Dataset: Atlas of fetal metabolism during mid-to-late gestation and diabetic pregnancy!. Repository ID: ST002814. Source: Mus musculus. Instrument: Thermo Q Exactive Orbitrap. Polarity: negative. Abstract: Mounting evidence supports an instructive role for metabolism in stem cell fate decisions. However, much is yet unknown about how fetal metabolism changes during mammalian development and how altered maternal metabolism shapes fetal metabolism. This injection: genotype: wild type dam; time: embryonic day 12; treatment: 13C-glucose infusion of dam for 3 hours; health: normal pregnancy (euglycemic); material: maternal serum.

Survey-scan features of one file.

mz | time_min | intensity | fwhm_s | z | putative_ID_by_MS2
174.0154 | 7.54 | 9.4e5 | 24 | 1 |
128.0337 | 7.54 | 6.6e5 | 24 | 1 |
292.0574 | 7.54 | 6.3e5 | 18 | 1 |
124.0224 | 7.54 | 5.0e5 | 15 | - |
193.0340 | 7.54 | 4.4e5 | 39 | 1 |
188.1025 | 7.54 | 4.2e5 | 18 | - |
313.1112 | 7.54 | 4.0e5 | 18 | - |
266.0871 | 7.60 | 3.9e6 | 18 | 1 |
131.0446 | 7.60 | 1.9e6 | 15 | 1 |
272.1073 | 7.60 | 9.7e5 | 18 | 1 |
165.0177 | 7.60 | 7.9e5 | 33 | 1 |
311.1084 | 7.60 | 5.7e5 | 15 | 1 |
269.0972 | 7.60 | 4.2e5 | 18 | 1 |
236.0763 | 7.60 | 4.0e5 | 21 | 1 |
293.0979 | 7.65 | 7.1e5 | 18 | 1 |
286.0592 | 7.70 | 2.1e7 | 18 | 1 |
292.0792 | 7.70 | 4.8e6 | 15 | - |
289.0692 | 7.70 | 2.0e6 | 21 | 1 |
263.0081 | 7.70 | 1.8e6 | 15 | 1 |
166.0163 | 7.70 | 1.4e6 | 18 | 1 |
245.0114 | 7.70 | 1.3e6 | 18 | 1 |
215.0659 | 7.70 | 1.1e6 | 15 | - |
188.0549 | 7.70 | 1.0e6 | 18 | 1 |
164.5107 | 7.70 | 3.9e5 | 9 | - |
132.0286 | 7.70 | 3.7e5 | 15 | - |
509.0911 | 7.75 | 9.2e5 | 15 | 1 |
475.0970 | 7.75 | 4.7e5 | 12 | 1 |
578.1483 | 7.85 | 5.7e5 | 22 | 1 |
329.0290 | 7.90 | 7.8e7 | 19 | 1 |
291.0823 | 7.90 | 5.6e7 | 22 | 1 |
164.0100 | 7.90 | 3.4e7 | 19 | 2 |
313.0516 | 7.90 | 7.4e6 | 19 | 1 | C8H13N2O11-
156.0212 | 7.90 | 2.2e6 | 19 | 2 |
659.0651 | 7.90 | 1.9e6 | 19 | 1 |
333.0217 | 7.90 | 1.5e6 | 19 | 1 |
721.0656 | 7.90 | 1.3e6 | 19 | 1 |
494.0469 | 7.90 | 8.5e5 | 19 | 2 |
166.0064 | 7.90 | 7.4e5 | 19 | 2 |
643.0877 | 7.90 | 4.9e5 | 16 | 1 |
896.9005 | 7.90 | 4.5e5 | 22 | 2 |
351.0107 | 7.90 | 4.3e5 | 25 | 1 |
104.0337 | 7.95 | 6.7e5 | 25 | - |
146.0442 | 8.01 | 7.1e5 | 25 | 1 |
497.0423 | 8.01 | 4.6e5 | 22 | 1 |
174.0869 | 8.11 | 2.5e6 | 20 | 1 |
343.9934 | 8.11 | 1.8e6 | 22 | 1 |
131.0810 | 8.11 | 8.2e5 | 20 | 1 |
174.0393 | 8.16 | 1.9e6 | 16 | 1 |
159.0283 | 8.16 | 1.1e6 | 9 | 1 |
352.9955 | 8.22 | 3.4e6 | 19 | 1 |
356.9910 | 8.22 | 1.3e6 | 19 | 1 |
175.9934 | 8.22 | 6.8e5 | 23 | - |
132.0286 | 8.22 | 6.0e5 | 19 | 1 |
176.9918 | 8.22 | 3.8e5 | 19 | 2 |
347.9995 | 8.33 | 1.7e6 | 24 | 1 |
171.0049 | 8.33 | 9.5e5 | 17 | 1 |
224.0221 | 8.33 | 3.5e5 | 20 | 1 |
229.0107 | 8.39 | 1.8e6 | 20 | 1 |
274.1035 | 8.39 | 5.9e5 | 20 | 1 |
401.0556 | 8.39 | 5.3e5 | 17 | 1 |
173.0076 | 8.39 | 4.3e5 | 20 | 1 |
383.0452 | 8.39 | 3.6e5 | 17 | 1 |
191.0183 | 8.44 | 6.5e6 | 34 | 1 |
209.0290 | 8.44 | 2.7e6 | 31 | 1 |
419.0662 | 8.44 | 3.4e5 | 17 | 1 |
129.0177 | 8.50 | 2.9e6 | 31 | 1 |
87.0072 | 8.50 | 4.0e5 | 31 | 1 |
94.9790 | 8.56 | 2.0e6 | 52 | - |
239.0154 | 8.56 | 4.3e5 | 20 | - |
210.0272 | 8.56 | 3.6e5 | 17 | - |
147.0283 | 8.61 | 6.3e6 | 34 | 1 |
117.0178 | 8.61 | 1.3e6 | 17 | 1 |
94.9790 | 8.73 | 2.0e6 | 64 | - |
166.0528 | 8.73 | 1.0e6 | 84 | - |
307.1499 | 8.73 | 7.7e5 | 24 | 1 |
172.9564 | 8.73 | 5.3e5 | 24 | - |
145.0126 | 8.78 | 8.5e6 | 10 | - |
101.0228 | 8.84 | 2.8e6 | 17 | - |
146.0160 | 8.84 | 2.5e6 | 17 | - |
147.0194 | 8.84 | 1.3e6 | 14 | - |
102.0262 | 8.84 | 5.7e5 | 17 | - |
140.0102 | 8.84 | 5.0e5 | 20 | - |
148.0227 | 8.84 | 3.5e5 | 17 | 1 |
96.9680 | 8.90 | 2.0e6 | 10 | - |
193.0339 | 8.90 | 7.7e5 | 24 | 1 |
78.9574 | 8.95 | 6.6e5 | 10 | - |
242.9899 | 8.95 | 3.4e5 | 10 | - |
254.9122 | 9.01 | 9.3e5 | 43 | - |
103.0020 | 9.01 | 4.8e5 | 17 | - |
194.9450 | 9.07 | 1.2e7 | 20 | 1 |
292.9223 | 9.07 | 7.4e6 | 20 | 1 |
176.9344 | 9.07 | 2.6e6 | 20 | - |
390.8987 | 9.07 | 1.4e6 | 17 | - |
512.8201 | 9.07 | 1.0e6 | 17 | 1 |
115.0020 | 9.07 | 8.5e5 | 10 | - |
412.8804 | 9.07 | 7.9e5 | 27 | - |
334.8782 | 9.07 | 6.4e5 | 27 | 1 |
179.0546 | 9.07 | 5.8e5 | 20 | 1 |
133.0125 | 9.12 | 3.2e7 | 14 | - |
96.9680 | 9.12 | 1.6e7 | 23 | 1 |
78.9575 | 9.12 | 1.5e6 | 20 | - |
610.7969 | 9.12 | 5.4e5 | 17 | 1 |
510.8580 | 9.12 | 3.4e5 | 20 | - |
134.0159 | 9.18 | 6.2e6 | 17 | 1 |
135.0193 | 9.18 | 2.8e6 | 17 | - |
115.0021 | 9.18 | 2.2e6 | 13 | 1 |
230.9899 | 9.18 | 5.3e5 | 20 | 1 |
314.9041 | 9.18 | 5.2e5 | 36 | - |
216.9271 | 9.34 | 3.6e5 | 70 | - |
307.1499 | 9.40 | 1.3e6 | 19 | 1 |
335.1559 | 9.40 | 6.5e5 | 19 | 1 |
135.0283 | 9.45 | 4.6e6 | 23 | 1 |
207.0133 | 9.45 | 2.8e6 | 19 | 1 |
174.9455 | 9.61 | 5.6e5 | 54 | - |
230.9957 | 9.79 | 4.9e5 | 21 | 1 |
209.0289 | 9.79 | 3.4e5 | 41 | 1 |
94.9790 | 10.07 | 1.6e6 | 74 | - |
88.9865 | 10.19 | 7.9e5 | 10 | 1 |
96.9585 | 10.24 | 1.1e6 | 10 | - |
254.9805 | 10.30 | 2.6e6 | 23 | 1 |
96.9678 | 10.35 | 1.1e6 | 17 | - |
118.9404 | 10.35 | 4.1e5 | 30 | - |
138.9690 | 10.41 | 4.0e5 | 17 | - |
194.9259 | 10.46 | 3.6e7 | 17 | 1 |
216.9080 | 10.46 | 2.1e6 | 23 | - |
98.9542 | 10.46 | 1.5e6 | 17 | - |
314.8755 | 10.46 | 1.3e6 | 17 | - |
195.9254 | 10.46 | 5.3e5 | 17 | - |
174.9358 | 10.46 | 4.9e5 | 20 | - |
336.8572 | 10.46 | 4.2e5 | 23 | - |
182.9626 | 10.52 | 1.2e7 | 194 | - |
173.0076 | 10.63 | 2.6e6 | 17 | - |
129.0177 | 10.63 | 7.9e5 | 20 | - |
174.0109 | 10.63 | 6.2e5 | 17 | - |
288.9859 | 10.69 | 1.2e6 | 13 | 1 |
294.9921 | 10.69 | 4.2e5 | 17 | 1 |
191.0459 | 10.69 | 4.1e5 | 20 | - |
191.0182 | 10.74 | 5.1e7 | 20 | 1 |
194.0283 | 10.74 | 2.3e6 | 20 | 1 |
111.0072 | 10.74 | 1.5e6 | 20 | - |
212.9878 | 10.74 | 7.1e5 | 20 | 1 |
230.9984 | 10.74 | 4.9e5 | 20 | 1 |
310.9675 | 10.74 | 3.7e5 | 17 | 1 |
190.9881 | 10.80 | 3.4e5 | 20 | 1 |
213.0002 | 10.85 | 3.5e5 | 24 | 1 |
94.9790 | 11.26 | 1.4e6 | 123 | - |
166.0528 | 11.31 | 8.0e5 | 116 | - |
116.9269 | 12.05 | 4.1e5 | 82 | - |
185.0892 | 12.05 | 3.6e5 | 27 | 1 |
145.0966 | 12.11 | 5.3e6 | 23 | 1 |
166.0528 | 12.11 | 8.0e5 | 51 | - |
173.1029 | 12.62 | 6.3e6 | 27 | 1 |
195.0849 | 12.62 | 6.5e5 | 31 | 1 |
131.0810 | 12.62 | 4.5e5 | 24 | 1 |
187.1186 | 13.02 | 4.7e5 | 24 | 1 |
166.0529 | 13.37 | 7.6e5 | 59 | - |
94.9791 | 13.84 | 1.3e6 | 14 | - |
238.8906 | 13.84 | 6.5e5 | 28 | - |
318.8567 | 14.02 | 4.7e5 | 25 | - |
166.0529 | 14.31 | 8.1e5 | 66 | - |
94.9914 | 14.78 | 3.7e5 | 35 | - |
172.9565 | 14.84 | 5.0e5 | 165 | - |
166.0528 | 15.42 | 7.7e5 | 76 | - |
100.9841 | 15.42 | 4.8e5 | 284 | - |
94.9791 | 15.71 | 1.4e6 | 14 | - |
94.9914 | 16.12 | 4.7e5 | 93 | - |
100.9840 | 16.17 | 3.7e6 | 14 | - |
94.9790 | 16.23 | 1.4e6 | 122 | - |
122.9792 | 16.45 | 4.8e5 | 13 | - |
188.9077 | 16.45 | 4.5e5 | 22 | - |
82.9728 | 16.45 | 3.7e5 | 19 | - |
188.9277 | 16.50 | 4.7e5 | 26 | - |
122.9605 | 16.50 | 3.7e5 | 10 | - |
140.9764 | 16.55 | 1.9e7 | 19 | 1 |
228.9703 | 16.55 | 5.5e5 | 25 | - |
188.9378 | 16.61 | 9.3e7 | 32 | 1 |
228.9306 | 16.61 | 8.3e7 | 29 | 1 |
122.9659 | 16.61 | 8.2e7 | 32 | 1 |
294.9023 | 16.61 | 5.0e7 | 25 | 1 |
100.9840 | 16.61 | 4.8e7 | 43 | 1 |
334.8948 | 16.61 | 3.9e7 | 25 | 1 |
400.8660 | 16.61 | 3.9e7 | 22 | 1 |
206.9485 | 16.61 | 2.4e7 | 32 | 1 |
162.9585 | 16.61 | 2.4e7 | 32 | 1 |
184.9664 | 16.61 | 2.1e7 | 32 | 1 |
312.9129 | 16.61 | 1.3e7 | 25 | 1 |
440.8584 | 16.61 | 1.2e7 | 22 | 1 |
272.9206 | 16.61 | 8.7e6 | 29 | 1 |
171.9588 | 16.61 | 6.8e6 | 29 | 1 |
546.8221 | 16.61 | 3.0e6 | 22 | 1 |
277.9235 | 16.61 | 2.9e6 | 25 | - |
484.8480 | 16.61 | 2.7e6 | 22 | 1 |
145.9819 | 16.61 | 2.3e6 | 32 | - |
237.9309 | 16.61 | 1.6e6 | 29 | - |
314.8985 | 16.61 | 1.5e6 | 22 | - |
356.9025 | 16.61 | 1.4e6 | 25 | - |
96.9866 | 16.61 | 1.4e6 | 32 | - |
80.0102 | 16.61 | 1.2e6 | 42 | - |
246.9412 | 16.61 | 1.1e6 | 25 | - |
348.3860 | 16.61 | 9.8e5 | 22 | 2 |
